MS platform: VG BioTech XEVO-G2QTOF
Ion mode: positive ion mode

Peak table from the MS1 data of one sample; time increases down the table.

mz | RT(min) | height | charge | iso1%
273.166 | 11.16 | 4.4e2 | - | -
746.561 | 11.16 | 3.6e2 | - | -
158.097 | 11.16 | 3.1e2 | - | -
333.303 | 11.16 | 4.8e2 | - | -
794.259 | 11.16 | 6.4e2 | - | -
182.192 | 11.16 | 5.2e2 | - | -
723.464 | 11.16 | 5.3e2 | - | -
487.363 | 11.16 | 6.4e2 | - | -
635.409 | 11.16 | 5.1e2 | - | -
229.147 | 11.16 | 3.2e2 | - | -
217.104 | 11.16 | 4.9e2 | - | -
391.284 | 11.16 | 4.4e2 | - | -
170.099 | 11.16 | 4.1e2 | - | -
394.356 | 11.16 | 3.2e2 | - | -
171.146 | 11.16 | 3.2e2 | - | -
371.259 | 11.17 | 5.1e2 | - | -
679.431 | 11.17 | 4.9e2 | - | -
217.107 | 11.17 | 3.7e2 | - | -
273.163 | 11.17 | 4.1e2 | - | -
249.204 | 11.17 | 3.6e2 | - | -
170.095 | 11.17 | 3.7e2 | - | -
355.283 | 11.17 | 5.6e2 | - | -
271.195 | 11.18 | 4.4e2 | - | -
465.382 | 11.18 | 3.2e2 | - | -
575.412 | 11.18 | 3.3e2 | - | -
503.342 | 11.18 | 6.5e2 | - | -
571.466 | 11.18 | 3.5e2 | - | -
653.259 | 11.19 | 3.5e2 | - | -
643.269 | 11.19 | 3.4e2 | - | -
1240.530 | 11.19 | 3.2e2 | - | -
702.526 | 11.19 | 3.4e2 | - | -
483.410 | 11.19 | 3.3e2 | - | -
654.261 | 11.19 | 2.7e2 | - | -
665.261 | 11.19 | 3.8e2 | 1 | 51
637.266 | 11.19 | 2.7e2 | - | -
158.097 | 11.19 | 2.9e2 | - | -
571.461 | 11.19 | 2.7e2 | - | -
130.157 | 11.19 | 2.7e2 | - | -
1281.495 | 11.20 | 2.8e2 | - | -
504.345 | 11.20 | 3.0e2 | - | -
